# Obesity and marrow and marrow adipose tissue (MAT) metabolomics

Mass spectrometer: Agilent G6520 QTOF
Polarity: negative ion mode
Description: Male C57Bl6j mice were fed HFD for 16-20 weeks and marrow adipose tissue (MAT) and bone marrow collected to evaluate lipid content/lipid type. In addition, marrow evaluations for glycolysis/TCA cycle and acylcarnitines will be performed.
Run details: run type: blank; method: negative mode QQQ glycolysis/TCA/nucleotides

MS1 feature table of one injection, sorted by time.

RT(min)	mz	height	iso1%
25.93	164.837	9.3e2	-
25.93	255.823	7.9e2	-
25.93	257.928	6.5e2	-
25.95	59.015	1.3e3	-
25.95	170.834	1.1e3	-
25.95	314.908	1.1e3	-
25.95	174.956	1.1e3	-
25.95	337.901	6.9e2	-
25.95	257.820	6.0e2	-
25.95	259.922	5.8e2	-
25.96	311.905	7.9e2	-
26.08	370.875	7.3e2	-
26.19	249.032	5.8e2	-
26.21	370.869	7.2e2	-
26.34	257.924	5.5e2	-
26.36	370.873	6.4e2	-
26.41	249.037	5.4e2	-
26.49	197.809	1.2e3	-
26.61	195.810	9.0e2	-
26.66	284.269	1.0e3	-
26.67	176.047	7.1e2	-
26.72	259.925	5.9e2	-
26.74	198.958	6.1e2	-
26.81	501.273	7.4e2	-
26.86	531.306	6.9e2	-
26.87	257.926	1.1e3	-
26.89	338.899	7.6e2	-
26.91	515.288	1.2e3	-
26.91	447.270	9.1e2	-
26.91	477.271	8.5e2	-
26.91	435.281	7.4e2	-
26.91	591.325	6.8e2	-
26.91	440.874	5.8e2	-
26.91	274.054	5.8e2	-
26.92	445.255	7.5e2	-
26.94	485.268	8.4e2	-
26.96	663.352	9.1e2	-
26.96	516.292	6.3e2	-
26.96	432.266	5.6e2	-
26.97	416.273	9.0e2	-
26.97	119.027	7.0e2	-
26.97	248.047	6.3e2	-
26.97	506.295	5.5e2	-
26.99	446.246	9.8e2	-
27.01	211.934	7.0e2	-
27.02	297.823	6.1e2	-
27.04	408.282	7.4e2	-
27.04	348.876	5.6e2	-
27.06	195.811	8.2e2	-
27.07	579.330	8.7e2	-
27.07	94.981	8.3e2	-
27.07	168.992	7.7e2	-
27.07	294.891	7.0e2	-
27.07	177.044	6.9e2	-
27.09	588.957	9.1e2	-
27.09	475.287	8.4e2	-
27.09	331.105	7.4e2	-
27.09	545.306	7.1e2	-
27.11	538.961	7.0e2	-
27.11	546.317	6.7e2	-
27.11	199.170	6.1e2	-
27.11	471.258	6.0e2	-
27.11	255.826	6.0e2	-
27.12	531.303	9.2e2	-
27.12	472.250	8.9e2	-
27.12	130.993	8.8e2	-
27.12	394.977	8.6e2	-
27.12	617.352	8.1e2	-
27.12	494.971	7.9e2	-
27.12	581.355	7.3e2	-
27.12	261.059	7.2e2	-
27.14	502.268	1.1e3	-
27.14	390.255	1.1e3	-
27.14	591.333	8.7e2	55
27.14	474.260	7.6e2	-
27.14	459.311	7.1e2	-
27.14	450.312	6.6e2	-
27.14	440.874	5.8e2	-
27.16	671.337	1.2e3	-
27.16	259.924	1.1e3	-
27.16	673.346	9.6e2	50
27.16	347.089	9.2e2	-
27.16	402.996	7.7e2	-
27.16	480.973	7.4e2	-
27.16	527.278	6.8e2	-
27.16	208.070	6.6e2	-
27.16	432.266	6.5e2	-
27.16	488.964	6.2e2	-
27.16	177.039	5.6e2	-
27.17	317.094	6.3e2	-
27.17	518.287	6.2e2	-
27.19	491.265	1.1e3	-
27.19	275.106	7.7e2	-
27.19	397.868	7.2e2	-
27.19	636.356	6.1e2	-
27.19	171.137	5.6e2	-
27.22	434.299	1.3e3	-
27.22	249.976	1.2e3	-
27.22	531.311	1.2e3	-
27.22	418.232	1.2e3	-
27.22	460.239	1.0e3	-
27.22	155.947	8.8e2	-
27.22	543.294	6.0e2	-
27.24	477.272	9.4e2	-
27.24	476.330	7.9e2	-
27.24	544.309	6.4e2	-
27.26	532.319	9.5e2	-
27.26	514.294	6.7e2	-
27.26	471.264	6.7e2	-
27.26	276.931	6.4e2	-
27.26	432.260	6.1e2	-
27.26	458.231	6.0e2	-
27.27	280.984	1.2e3	-
27.27	475.293	1.0e3	-
27.27	136.937	8.8e2	-
27.27	579.336	8.6e2	-
27.27	605.347	8.2e2	-
27.27	679.367	6.2e2	-
27.27	500.263	5.7e2	-
27.29	346.879	1.1e3	-
27.29	257.821	7.3e2	-
27.29	156.948	6.6e2	-
27.29	348.878	5.8e2	-
27.29	588.954	5.5e2	-
27.30	119.024	8.1e2	-
27.30	664.345	6.1e2	-
27.32	253.219	1.1e3	-
27.32	408.286	8.9e2	-
27.32	388.135	7.8e2	-
27.34	212.930	7.6e2	-
27.34	249.115	5.7e2	-
27.34	279.232	5.5e2	-
27.35	261.056	8.9e2	-
27.35	514.293	8.0e2	-
27.35	450.315	6.1e2	-
27.35	341.034	6.0e2	-
27.37	198.955	1.2e3	-
27.37	435.285	8.8e2	-
27.37	661.374	7.8e2	-
27.37	194.906	6.7e2	-
27.37	195.812	6.5e2	-
27.37	270.901	6.1e2	-
27.37	157.124	5.7e2	-
27.39	517.284	1.2e3	-
27.39	269.246	1.2e3	-
27.39	459.308	7.2e2	-
27.39	332.140	5.5e2	-
27.40	447.275	9.4e2	-
27.40	472.251	9.4e2	-
27.40	683.342	7.4e2	-
27.40	250.981	7.1e2	-
27.40	255.822	7.0e2	-
27.40	544.305	6.6e2	-
27.40	331.103	6.1e2	-
27.40	375.186	5.5e2	-
27.42	681.350	8.8e2	-
27.42	636.365	6.7e2	-
27.42	260.923	5.6e2	-
27.44	621.327	1.1e3	-
27.44	637.343	1.1e3	-
27.44	199.805	7.4e2	-
27.44	257.818	6.3e2	-
27.44	664.336	6.0e2	-
27.44	432.271	6.0e2	-
27.44	586.341	5.9e2	-
27.44	285.099	5.4e2	-
27.45	475.283	7.9e2	-
27.45	639.315	6.3e2	-
27.47	293.892	1.0e3	-
27.47	458.223	7.1e2	-
27.47	156.945	6.8e2	-
27.47	581.365	6.6e2	-
27.47	309.102	6.5e2	-
27.47	168.992	6.5e2	-
27.47	617.347	6.2e2	50
27.47	419.010	6.1e2	-
27.47	192.070	6.1e2	-
27.49	339.203	7.6e2	-
27.49	329.095	6.9e2	-
27.49	419.273	5.7e2	-
27.49	401.200	5.5e2	-
27.50	447.270	9.9e2	-
27.50	269.248	7.9e2	-
27.50	339.198	7.7e2	-
27.50	699.362	6.4e2	-
27.52	499.282	1.1e3	-
27.52	671.335	9.2e2	-
27.52	474.264	8.5e2	-
27.52	389.122	8.1e2	-
27.52	506.294	6.1e2	-
27.52	765.349	5.7e2	-
27.54	332.918	8.3e2	-
27.54	476.324	6.8e2	-
27.54	371.869	5.6e2	-
27.54	465.265	5.5e2	-
27.55	527.279	8.3e2	-
27.55	445.245	7.8e2	-
27.55	729.359	7.6e2	-
27.55	316.068	6.1e2	-
27.55	253.020	5.7e2	-
27.57	337.900	1.1e3	-
27.57	294.890	8.0e2	-
27.57	661.380	6.4e2	-
27.57	474.844	6.1e2	-
27.57	394.978	6.0e2	-
27.57	518.291	5.6e2	-
27.59	339.037	1.2e3	-
27.59	471.260	6.6e2	-
27.59	174.058	5.5e2	-
27.60	416.270	1.1e3	-
27.60	442.868	8.7e2	-
27.60	317.094	7.2e2	-
27.60	177.041	6.3e2	-
27.60	331.920	5.8e2	-
27.62	257.926	1.3e3	-
27.62	505.283	1.2e3	-
27.62	517.280	1.1e3	-
27.62	402.999	7.5e2	-
27.62	291.100	5.9e2	-
27.64	432.265	7.3e2	-
27.64	326.022	7.3e2	-
27.64	579.328	7.1e2	-
27.64	605.354	5.9e2	-
27.64	276.050	5.7e2	-
27.65	638.330	5.9e2	-
27.67	329.098	6.4e2	-
27.67	401.199	5.9e2	-
27.69	486.257	9.6e2	-
27.69	230.917	6.8e2	-
27.69	460.243	6.2e2	-
27.70	664.337	6.7e2	-
27.70	235.926	6.0e2	-
27.72	418.232	9.2e2	-
27.72	514.295	6.1e2	-
27.74	447.271	1.2e3	-
27.74	194.909	8.8e2	-
27.74	348.881	6.2e2	-
27.74	683.342	6.1e2	-
27.74	332.145	5.6e2	-
27.75	605.342	7.4e2	-
27.75	581.364	7.2e2	-
27.75	367.887	5.6e2	-
27.77	265.149	8.5e2	-
27.77	257.929	8.3e2	-
27.77	331.100	6.5e2	-
27.77	415.181	6.3e2	-
27.77	390.129	6.2e2	-
27.79	261.058	9.0e2	-
27.79	419.217	8.0e2	-
27.79	276.933	7.9e2	-
27.79	260.921	7.8e2	-
27.79	459.307	7.5e2	-
27.79	464.267	7.5e2	-
27.79	444.975	6.8e2	-
27.79	304.064	5.9e2	-
27.80	316.063	6.9e2	-
27.80	94.980	6.1e2	-
27.82	388.131	7.6e2	-
27.82	289.103	6.4e2	-
27.84	316.067	8.5e2	-
27.84	288.069	5.8e2	-
27.85	699.360	7.1e2	-
27.85	544.298	6.4e2	-
27.87	671.340	9.7e2	-
27.87	338.898	9.3e2	-
27.87	329.093	8.8e2	-
27.87	259.920	8.3e2	-
27.87	474.251	6.8e2	-
27.89	259.923	8.5e2	-
27.89	663.346	8.3e2	-
27.89	516.288	7.8e2	-
27.89	477.267	7.3e2	-
27.89	475.277	6.9e2	-
27.89	440.874	6.1e2	-
27.90	253.022	7.7e2	-
27.90	661.373	7.1e2	-
27.92	388.137	9.0e2	-
27.92	617.345	6.3e2	-
27.93	446.241	8.7e2	-
27.93	195.812	8.6e2	-
27.93	331.922	6.7e2	-
27.93	360.145	5.7e2	-
27.95	180.992	9.8e2	-
27.95	276.931	7.5e2	-
27.95	419.276	6.4e2	-
27.95	288.065	5.9e2	-
27.98	697.350	9.0e2	-
27.98	532.314	7.3e2	-
27.98	341.034	6.8e2	-
27.98	464.266	6.8e2	-
27.98	356.995	6.7e2	-
28.00	335.903	1.1e3	-
28.00	545.301	5.8e2	-
28.02	671.334	9.2e2	-
28.02	502.266	8.7e2	-
28.02	276.935	5.6e2	-
28.03	434.295	8.0e2	-
28.03	753.389	5.5e2	-
28.05	130.993	1.0e3	-
28.05	335.905	9.7e2	-
28.05	673.352	7.6e2	-
28.05	474.256	7.0e2	-
28.05	435.284	6.1e2	-
28.07	330.974	1.0e3	-
28.07	248.042	8.0e2	-
28.07	250.980	8.0e2	-
28.07	531.295	7.1e2	-
28.07	276.050	5.8e2	-
28.08	208.072	7.4e2	-
28.08	180.988	7.0e2	-
28.08	294.893	6.5e2	-
28.08	514.297	6.1e2	-
28.10	475.281	6.1e2	-
28.12	449.297	8.0e2	47
28.12	471.262	5.5e2	-
28.13	546.310	6.3e2	-
28.15	269.251	7.0e2	-
28.15	444.972	6.9e2	-
28.15	291.103	6.1e2	-
28.17	502.263	9.3e2	-
28.17	260.921	6.7e2	-
28.18	194.911	9.5e2	-
28.18	699.357	6.6e2	-
28.18	394.977	6.0e2	-
28.20	270.903	6.9e2	-
28.20	253.017	6.1e2	-
28.20	681.357	5.7e2	-
28.22	499.281	9.2e2	-
28.22	621.327	8.3e2	51
28.22	390.250	6.8e2	-
28.22	475.294	5.7e2	-
28.23	290.908	1.2e3	-
28.23	388.132	8.9e2	-
28.23	261.056	7.8e2	-
28.25	490.283	1.0e3	-
28.25	415.184	6.0e2	-
28.25	209.064	5.8e2	-
28.27	516.290	6.9e2	-
28.27	309.103	5.8e2	-
28.27	372.138	5.6e2	-
28.27	464.267	5.5e2	-
28.28	491.270	8.0e2	-
28.30	281.253	9.0e2	-
28.30	502.270	7.6e2	-
28.30	518.287	6.9e2	-
28.30	445.238	6.5e2	-
28.32	473.268	1.2e3	-
28.33	447.269	6.8e2	-
28.33	253.019	6.6e2	-
28.33	471.258	6.3e2	-
28.35	390.257	7.3e2	-
28.35	230.916	7.1e2	-
28.35	208.073	6.9e2	-
28.35	585.347	6.9e2	-
28.35	329.092	6.0e2	-
28.35	477.268	5.7e2	-
28.35	289.098	5.7e2	-
28.35	276.048	5.5e2	-
28.37	664.336	6.4e2	-
28.37	235.922	6.2e2	-
28.37	528.295	5.8e2	-
28.38	434.300	8.4e2	-
28.38	255.824	7.4e2	-
28.38	397.866	6.5e2	-
28.38	248.044	6.3e2	-
28.38	544.306	5.8e2	-
28.40	174.059	6.1e2	-
28.42	499.280	7.5e2	-
28.42	416.270	7.2e2	-
28.42	697.353	7.1e2	45
28.42	665.329	6.0e2	-
28.42	506.286	5.5e2	-
28.43	326.023	8.1e2	-
28.43	304.064	6.7e2	-
28.45	259.923	1.0e3	-
28.45	473.276	8.8e2	-
28.45	119.028	7.1e2	-
28.45	255.826	6.5e2	-
28.47	313.909	1.0e3	-
28.47	177.041	6.8e2	-
28.47	156.946	6.3e2	-
28.47	474.248	6.2e2	-
28.47	116.072	6.0e2	-
28.48	473.270	1.2e3	-
28.48	671.339	8.6e2	-
28.48	475.275	7.4e2	-
28.50	531.298	7.8e2	-
28.50	253.219	7.7e2	-
28.50	727.364	7.4e2	-
28.50	250.979	7.0e2	-
28.50	477.278	5.5e2	-
28.52	444.979	6.7e2	-
28.52	250.983	6.0e2	-
28.52	230.918	5.9e2	-
28.52	605.350	5.6e2	-
28.53	505.283	1.1e3	-
28.53	260.921	6.2e2	-
28.53	208.071	6.2e2	-
28.55	472.252	1.0e3	-
28.55	447.264	8.1e2	-
